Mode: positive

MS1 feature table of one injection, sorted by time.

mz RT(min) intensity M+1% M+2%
510.505 16.69 2.1e1 - -
632.600 16.71 4.1e1 - -
597.609 16.71 1.9e1 - -
583.497 16.71 9.1e0 - -
604.572 16.72 3.3e1 - -
105.955 16.72 1.2e1 - -
724.671 16.72 1.1e1 - -
538.539 16.73 3.8e1 - -
562.531 16.73 3.2e1 - -
671.624 16.73 1.3e1 - -
610.616 16.73 3.8e1 - -
630.593 16.73 2.5e1 - -
536.527 16.73 2.5e1 - -
581.580 16.73 2.0e1 - -
520.479 16.73 1.7e1 - -
170.099 16.73 1.3e1 - -
543.455 16.73 1.2e1 - -
564.540 16.74 4.1e1 - -
618.593 16.74 3.9e1 - -
534.511 16.74 2.7e1 - -
532.484 16.74 2.3e1 - -
612.676 16.74 7.1e0 - -
550.535 16.75 3.4e1 - -
589.543 16.75 2.6e1 - -
575.549 16.75 1.9e1 - -
542.587 16.76 1.0e1 - -
112.111 16.76 7.0e0 - -
146.983 16.77 4.2e1 - -
577.552 16.77 2.3e1 - -
647.623 16.77 2.0e1 - -
700.667 16.77 1.4e1 - -
112.115 16.77 1.0e1 - -
226.951 16.77 9.5e0 - -
622.633 16.78 4.5e1 - -
560.506 16.78 2.1e1 - -
566.567 16.79 3.9e1 - -
648.634 16.79 3.7e1 - -
536.515 16.79 3.2e1 - -
688.652 16.79 2.3e1 - -
586.533 16.79 1.9e1 - -
601.536 16.79 1.7e1 - -
651.622 16.79 1.7e1 - -
415.268 16.79 1.1e1 - -
141.003 16.79 1.0e1 - -
606.599 16.79 3.8e1 - -
273.169 16.79 3.6e1 - -
576.540 16.79 3.5e1 - -
609.624 16.79 2.2e1 - -
546.507 16.79 2.2e1 - -
674.655 16.79 2.0e1 - -
714.676 16.79 1.6e1 - -
615.540 16.79 1.5e1 - -
143.966 16.79 9.5e0 - -
709.703 16.79 8.6e0 - -
600.550 16.80 2.0e1 - -
495.459 16.80 1.1e1 - -
593.578 16.81 2.9e1 - -
642.595 16.81 1.9e1 - -
928.216 16.81 7.1e0 - -
632.610 16.82 3.6e1 - -
550.532 16.82 3.5e1 - -
623.622 16.82 2.6e1 - -
678.681 16.82 2.6e1 - -
534.505 16.82 2.2e1 - -
570.593 16.82 1.7e1 - -
259.158 16.82 1.4e1 - -
689.692 16.82 1.4e1 - -
730.714 16.82 1.2e1 - -
663.474 16.82 9.1e0 - -
557.587 16.82 7.1e0 - -
636.636 16.83 3.9e1 - -
560.515 16.83 2.7e1 - -
567.569 16.83 2.3e1 - -
583.590 16.83 2.1e1 - -
520.496 16.83 2.0e1 - -
532.494 16.83 1.8e1 - -
572.508 16.83 1.8e1 - -
184.989 16.83 1.8e1 - -
539.544 16.83 1.8e1 - -
217.107 16.83 1.7e1 - -
635.611 16.84 3.0e1 - -
587.521 16.84 1.5e1 - -
723.650 16.84 1.0e1 - -
562.534 16.84 3.2e1 - -
690.693 16.84 2.6e1 - -
522.503 16.84 2.2e1 - -
633.608 16.84 2.0e1 - -
631.604 16.84 1.8e1 - -
599.541 16.84 1.6e1 - -
708.710 16.84 1.0e1 - -
564.549 16.85 4.4e1 - -
582.598 16.85 4.1e1 - -
554.568 16.85 3.6e1 - -
579.556 16.85 2.5e1 - -
625.632 16.85 1.5e1 - -
443.349 16.86 1.6e1 - -
662.644 16.87 3.2e1 - -
672.642 16.87 2.5e1 - -
536.520 16.88 3.5e1 - -
616.577 16.88 3.0e1 - -
102.096 16.88 1.4e1 - -
490.445 16.88 7.8e0 - -
489.405 16.88 6.1e0 - -
590.558 16.89 3.9e1 - -
662.660 16.89 3.5e1 - -
146.980 16.89 3.1e1 - -
540.557 16.89 2.7e1 - -
563.529 16.89 2.0e1 - -
672.632 16.89 1.9e1 - -
681.682 16.89 1.0e1 - -
670.650 16.90 1.3e1 - -
582.599 16.90 4.0e1 - -
605.574 16.90 2.6e1 - -
551.542 16.90 2.5e1 - -
609.622 16.90 2.4e1 - -
517.451 16.90 1.5e1 - -
170.093 16.90 1.1e1 - -
618.594 16.91 4.3e1 - -
620.614 16.91 4.3e1 - -
579.563 16.91 3.1e1 - -
182.191 16.91 2.9e1 - -
591.545 16.91 2.4e1 - -
692.714 16.91 1.8e1 - -
613.543 16.91 1.2e1 - -
391.288 16.92 4.1e1 - -
632.603 16.92 3.3e1 - -
509.485 16.92 1.5e1 - -
629.569 16.92 1.4e1 - -
650.655 16.93 3.5e1 - -
660.650 16.93 3.4e1 - -
688.662 16.93 2.5e1 - -
665.687 16.93 1.8e1 - -
604.582 16.94 3.7e1 - -
644.601 16.94 2.9e1 - -
522.502 16.94 2.5e1 - -
626.556 16.94 2.3e1 - -
587.528 16.94 1.7e1 - -
593.583 16.95 2.4e1 - -
129.991 16.95 2.0e1 - -
716.695 16.95 1.8e1 - -
265.970 16.95 1.8e1 - -
521.493 16.95 1.4e1 - -
612.667 16.95 1.1e1 - -
654.689 16.95 8.2e0 - -
562.523 16.95 3.1e1 - -
633.619 16.95 2.2e1 - -
414.270 16.95 1.6e1 - -
359.238 16.95 1.5e1 - -
355.287 16.95 1.3e1 - -
558.502 16.95 1.2e1 - -
124.095 16.95 1.1e1 - -
393.300 16.96 2.0e1 - -
559.501 16.96 1.9e1 - -
399.321 16.96 1.6e1 - -
696.616 16.96 6.8e0 - -
496.492 16.97 2.0e1 - -
555.572 16.97 1.4e1 - -
158.969 16.97 1.0e1 - -
490.434 16.97 5.7e0 - -
540.549 16.99 3.7e1 - -
193.161 16.99 3.3e1 - -
702.686 16.99 2.0e1 - -
526.431 16.99 1.5e1 - -
523.495 16.99 1.4e1 - -
385.294 16.99 1.1e1 - -
136.026 17.00 8.3e0 - -
102.093 17.01 1.8e1 - -
650.659 17.01 3.2e1 - -
522.489 17.01 2.6e1 - -
664.675 17.02 3.0e1 - -
635.615 17.02 2.7e1 - -
652.672 17.02 2.4e1 - -
584.594 17.02 1.4e1 - -
494.471 17.02 1.2e1 - -
124.092 17.03 1.3e1 - -
562.535 17.04 4.3e1 - -
574.533 17.04 3.5e1 - -
520.495 17.04 2.7e1 - -
518.470 17.04 1.8e1 - -
602.565 17.05 3.6e1 - -
638.655 17.06 4.1e1 55 -
536.526 17.06 3.4e1 - -
619.599 17.06 2.9e1 - -
642.576 17.06 2.3e1 - -
549.511 17.06 2.2e1 - -
393.305 17.06 2.0e1 - -
525.511 17.06 1.8e1 - -
557.442 17.06 6.1e0 - -
662.645 17.06 4.2e1 - -
146.985 17.06 4.1e1 - -
548.522 17.06 3.2e1 - -
265.968 17.06 3.0e1 - -
589.554 17.06 2.7e1 - -
560.511 17.06 2.6e1 - -
532.479 17.06 2.4e1 - -
716.698 17.06 1.7e1 - -
484.493 17.06 1.7e1 - -
614.570 17.07 3.6e1 - -
102.097 17.07 1.9e1 - -
182.194 17.08 4.5e1 - -
